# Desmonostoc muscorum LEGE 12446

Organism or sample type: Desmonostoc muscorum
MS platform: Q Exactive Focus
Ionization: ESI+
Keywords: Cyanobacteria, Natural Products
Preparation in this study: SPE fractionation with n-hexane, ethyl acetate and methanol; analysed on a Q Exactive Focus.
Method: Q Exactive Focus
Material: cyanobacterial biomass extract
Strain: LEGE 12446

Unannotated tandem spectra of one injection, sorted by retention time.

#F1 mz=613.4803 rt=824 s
#Ion m/z	Relative intensity
97.043	18
313.274	52
335.219	385
335.255	23
336.222	39
538.745	24
613.479	1000

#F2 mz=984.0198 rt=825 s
#Ion m/z	Relative intensity
266.284	119
478.498	34
479.501	33
480.514	909
481.517	214
504.514	1000
505.517	280

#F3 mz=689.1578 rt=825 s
#Ion m/z	Relative intensity
50.030	8
90.965	12
185.116	14
281.136	20
361.031	14
629.374	15
689.158	1000

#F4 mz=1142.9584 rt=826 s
#Ion m/z	Relative intensity
480.514	1000
481.517	171
551.328	38
607.391	213
608.394	46
639.496	47
663.454	634
664.457	178

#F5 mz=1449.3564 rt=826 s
#Ion m/z	Relative intensity
160.915	6
160.930	23
161.026	15
161.041	53
161.137	6
161.152	23
787.603	5
1433.343	5
1434.334	10
1449.357	1000

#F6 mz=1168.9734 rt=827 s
#Ion m/z	Relative intensity
504.514	132
505.517	149
506.529	1000
507.533	198
551.330	34
607.391	205
608.394	66
663.453	655
664.457	264
665.459	34

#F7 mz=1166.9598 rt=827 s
#Ion m/z	Relative intensity
266.284	36
504.514	1000
505.517	187
607.391	183
608.395	36
663.454	573
664.457	150
685.436	118
686.439	176
687.442	62

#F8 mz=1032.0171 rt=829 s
#Ion m/z	Relative intensity
526.496	1000
527.500	258
528.512	279
529.516	73

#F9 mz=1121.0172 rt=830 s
#Ion m/z	Relative intensity
528.512	108
614.476	37
615.496	1000
616.499	247

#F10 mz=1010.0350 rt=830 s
#Ion m/z	Relative intensity
266.284	88
503.497	34
504.514	1000
505.517	264
506.530	935
507.533	234
528.512	86
529.515	116

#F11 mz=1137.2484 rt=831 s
#Ion m/z	Relative intensity
506.528	11
507.536	7
528.515	8
569.495	6
629.378	6
629.518	8
630.380	9
630.538	27
631.555	21
632.563	20
1122.227	7
1137.250	1000

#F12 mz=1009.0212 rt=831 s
#Ion m/z	Relative intensity
266.284	78
502.496	160
503.499	85
504.514	1000
506.530	912
528.512	510
529.515	264
530.517	33

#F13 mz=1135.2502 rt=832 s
#Ion m/z	Relative intensity
126.129	16
126.139	49
356.072	6
357.069	5
371.104	6
372.103	5
373.100	7
431.091	5
506.531	5
528.512	26
529.517	8
628.528	6
629.377	59
629.515	103
630.387	20
630.529	43
1120.230	10
1135.250	1000

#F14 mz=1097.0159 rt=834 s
#Ion m/z	Relative intensity
528.512	733
529.515	163
590.474	32
591.417	65
591.495	1000
592.499	209

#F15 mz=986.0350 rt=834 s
#Ion m/z	Relative intensity
480.514	998
481.517	247
506.530	1000
507.533	273

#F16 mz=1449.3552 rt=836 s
#Ion m/z	Relative intensity
160.914	6
160.930	23
161.026	15
161.041	53
161.137	6
161.152	23
1433.333	5
1434.335	8
1449.357	1000

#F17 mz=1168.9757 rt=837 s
#Ion m/z	Relative intensity
506.530	1000
507.533	205
551.329	32
607.391	199
608.394	42
663.454	630
664.457	165

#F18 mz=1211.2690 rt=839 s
#Ion m/z	Relative intensity
506.529	8
615.496	47
616.497	34
617.511	182
618.512	11
641.510	8
642.511	7
643.528	8
704.617	73
705.623	53
706.629	9
1196.243	8
1211.269	1000

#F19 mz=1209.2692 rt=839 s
#Ion m/z	Relative intensity
355.072	5
371.105	6
372.102	8
373.099	8
447.120	5
506.532	7
615.496	85
616.503	6
617.510	27
641.510	11
685.439	5
703.555	9
704.617	108
1194.246	7
1209.270	1000

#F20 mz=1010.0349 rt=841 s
#Ion m/z	Relative intensity
266.284	80
502.496	58
503.499	64
504.514	966
505.516	216
506.530	1000
507.533	209
528.512	183
529.515	226
530.519	71

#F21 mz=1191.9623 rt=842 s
#Ion m/z	Relative intensity
528.512	63
595.506	40
596.509	52
597.521	95
617.512	121
618.515	59
685.436	1000
686.439	590
687.445	90

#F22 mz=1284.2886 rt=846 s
#Ion m/z	Relative intensity
142.589	20
142.687	18
142.700	47
142.798	11
142.811	28
1269.269	9
1284.290	1000

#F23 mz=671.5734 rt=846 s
#Ion m/z	Relative intensity
60.045	72
91.059	8
99.075	9
264.268	42
265.252	17
282.279	91
283.283	24
300.290	38
354.077	10
603.500	19
634.617	12
635.623	18
649.845	10
652.626	27
653.628	23
671.575	1000

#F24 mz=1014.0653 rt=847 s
#Ion m/z	Relative intensity
506.530	1000
507.533	531
508.544	801
509.548	170

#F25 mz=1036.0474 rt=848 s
#Ion m/z	Relative intensity
528.512	1000
529.515	449
530.526	298
531.530	54

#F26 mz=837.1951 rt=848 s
#Ion m/z	Relative intensity
93.015	26
93.022	48
93.127	18
171.839	11
240.098	14
331.226	16
340.310	13
357.067	21
537.244	14
837.195	1000

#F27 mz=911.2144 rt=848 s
#Ion m/z	Relative intensity
276.207	8
301.061	11
337.178	18
355.073	14
357.070	12
358.068	10
406.335	11
431.085	18
432.090	20
517.929	11
534.581	10
624.469	10
723.891	10
843.636	12
911.214	1000

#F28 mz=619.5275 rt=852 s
#Ion m/z	Relative intensity
68.944	17
68.947	25
90.965	16
91.054	24
205.849	17
209.115	37
221.132	17
313.274	72
314.044	17
335.254	25
341.304	58
363.286	31
463.147	16
504.233	19
619.526	1000

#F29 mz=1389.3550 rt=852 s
#Ion m/z	Relative intensity
704.617	26
705.622	17
706.631	81
707.633	14
1373.355	5
1374.329	10
1389.355	1000

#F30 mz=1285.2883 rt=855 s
#Ion m/z	Relative intensity
142.909	7
142.922	17
619.526	12
620.533	9
688.625	5
1270.250	8
1285.289	1000

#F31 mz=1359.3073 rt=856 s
#Ion m/z	Relative intensity
150.910	6
150.924	24
151.021	14
151.035	52
151.132	6
151.146	21
1344.277	9
1359.308	1000

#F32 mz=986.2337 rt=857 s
#Ion m/z	Relative intensity
480.515	11
499.988	5
506.531	8
723.811	7
894.631	6
972.214	7
986.234	1000

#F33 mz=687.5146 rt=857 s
#Ion m/z	Relative intensity
90.977	194
619.527	1000
620.530	391

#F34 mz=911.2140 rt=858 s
#Ion m/z	Relative intensity
90.962	9
242.216	11
320.938	9
337.178	15
341.789	11
357.067	21
361.029	13
432.088	13
911.214	1000

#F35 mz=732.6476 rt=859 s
#Ion m/z	Relative intensity
83.068	6
90.964	7
321.243	9
335.219	106
335.255	10
336.222	35
732.649	1000

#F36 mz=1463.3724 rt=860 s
#Ion m/z	Relative intensity
1447.345	6
1448.347	11
1463.373	1000

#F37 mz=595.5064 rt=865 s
#Ion m/z	Relative intensity
73.048	76
83.086	33
90.977	93
91.058	96
95.086	61
109.102	50
123.117	38
223.064	46
225.043	44
285.010	63
286.012	39
287.008	42
299.061	242
300.063	67
311.294	34
317.209	1000
318.211	185
355.070	68
356.075	34
528.513	101
536.577	754
595.506	925

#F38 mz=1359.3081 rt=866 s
#Ion m/z	Relative intensity
150.910	6
150.924	23
151.021	14
151.035	53
151.132	6
151.146	21
1344.284	9
1359.308	1000

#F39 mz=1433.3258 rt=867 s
#Ion m/z	Relative intensity
159.134	7
159.148	23
720.646	8
734.662	9
1417.303	6
1418.299	11
1433.326	1000

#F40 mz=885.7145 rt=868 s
#Ion m/z	Relative intensity
335.219	29
336.223	6
591.262	14
600.485	5
628.461	5
629.477	34
630.480	8
885.714	1000

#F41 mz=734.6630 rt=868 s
#Ion m/z	Relative intensity
139.167	5
337.237	14
734.664	1000

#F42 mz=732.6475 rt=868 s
#Ion m/z	Relative intensity
88.874	6
90.962	5
250.174	6
335.219	69
336.220	27
337.233	21
416.675	6
447.324	8
732.650	1000

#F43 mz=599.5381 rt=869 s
#Ion m/z	Relative intensity
319.225	50
320.228	70
321.240	1000
322.243	185

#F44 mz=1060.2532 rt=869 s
#Ion m/z	Relative intensity
117.908	10
117.917	34
398.244	5
1045.237	6
1046.236	5
1060.253	1000

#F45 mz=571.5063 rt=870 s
#Ion m/z	Relative intensity
81.071	45
90.966	41
94.929	37
96.947	38
293.208	561
294.213	120
571.506	1000

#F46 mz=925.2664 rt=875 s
#Ion m/z	Relative intensity
102.911	10
102.919	37
239.097	7
261.111	10
499.250	7
515.247	17
521.255	22
571.233	17
603.261	12
647.251	14
669.559	14
799.552	180
799.701	8
800.555	50
821.535	72
822.536	19
866.528	8
881.552	20
882.556	9
910.234	9
911.235	7
925.266	1000

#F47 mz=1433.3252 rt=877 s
#Ion m/z	Relative intensity
159.134	6
159.148	23
1417.291	6
1418.297	11
1433.326	1000

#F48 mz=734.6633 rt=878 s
#Ion m/z	Relative intensity
195.069	11
263.132	6
321.244	5
336.068	5
337.235	11
675.565	8
723.773	6
734.665	1000

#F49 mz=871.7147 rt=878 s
#Ion m/z	Relative intensity
65.943	7
95.087	6
96.857	49
96.962	5
96.969	27
109.102	6
301.213	23
317.210	14
591.416	6
593.276	8
593.491	135
594.493	41
615.474	46
616.479	16
632.522	6
645.545	46
646.546	14
723.807	5
734.662	15
735.665	13
803.620	11
871.714	1000

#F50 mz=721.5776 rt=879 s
#Ion m/z	Relative intensity
347.292	52
397.275	1000
398.278	198
721.578	254

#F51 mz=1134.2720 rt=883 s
#Ion m/z	Relative intensity
125.909	7
125.919	22
126.020	17
126.031	47
126.131	11
126.142	35
1119.244	10
1134.272	1000

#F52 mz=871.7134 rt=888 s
#Ion m/z	Relative intensity
65.919	42
96.857	53
96.953	52
533.255	325
534.259	105
592.268	206
593.276	889
593.486	127
594.279	286
594.489	41
871.715	1000

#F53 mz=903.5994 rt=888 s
#Ion m/z	Relative intensity
537.250	25
538.256	28
551.262	9
565.251	15
581.275	14
607.255	23
624.297	82
625.297	275
626.290	68
721.572	14
885.550	64
886.557	37
903.591	1000

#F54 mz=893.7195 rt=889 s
#Ion m/z	Relative intensity
539.242	531
540.245	154
613.479	17
614.248	22
615.257	137
616.263	39
637.479	21
893.717	1000

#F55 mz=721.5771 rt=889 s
#Ion m/z	Relative intensity
347.292	65
397.275	1000
398.278	192
721.577	246

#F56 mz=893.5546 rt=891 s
#Ion m/z	Relative intensity
539.242	1000
540.245	277
614.251	42
615.257	249
616.260	74
893.548	409

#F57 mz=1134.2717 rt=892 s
#Ion m/z	Relative intensity
125.909	8
125.919	21
126.020	16
126.031	48
126.131	11
126.142	33
1119.243	8
1134.272	1000

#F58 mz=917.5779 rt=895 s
#Ion m/z	Relative intensity
71.031	39
101.953	45
102.064	29
551.266	259
552.271	104
579.261	139
580.265	41
607.255	75
638.275	40
639.281	834
640.285	235
799.546	30
885.552	187
886.552	86
917.573	1000

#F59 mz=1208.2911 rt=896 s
#Ion m/z	Relative intensity
134.132	7
134.144	21
544.509	6
627.531	5
1193.269	7
1194.270	5
1208.292	1000

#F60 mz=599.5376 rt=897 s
#Ion m/z	Relative intensity
186.133	29
196.079	28
206.962	28
321.241	80
351.194	41
399.486	27
599.537	1000

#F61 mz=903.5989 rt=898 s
#Ion m/z	Relative intensity
624.294	72
625.302	279
626.306	69
903.598	1000

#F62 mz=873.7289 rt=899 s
#Ion m/z	Relative intensity
66.030	34
90.966	25
96.953	59
97.064	66
97.081	51
520.234	23
533.255	201
534.257	318
535.259	118
592.270	85
593.274	509
593.489	52
594.279	687
594.380	32
595.283	304
595.503	35
596.286	71
596.512	31
617.495	32
618.327	26
773.296	25
873.735	1000

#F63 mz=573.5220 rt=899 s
#Ion m/z	Relative intensity
60.967	47
64.931	52
118.078	66
149.846	63
164.106	74
310.221	63
573.521	1000
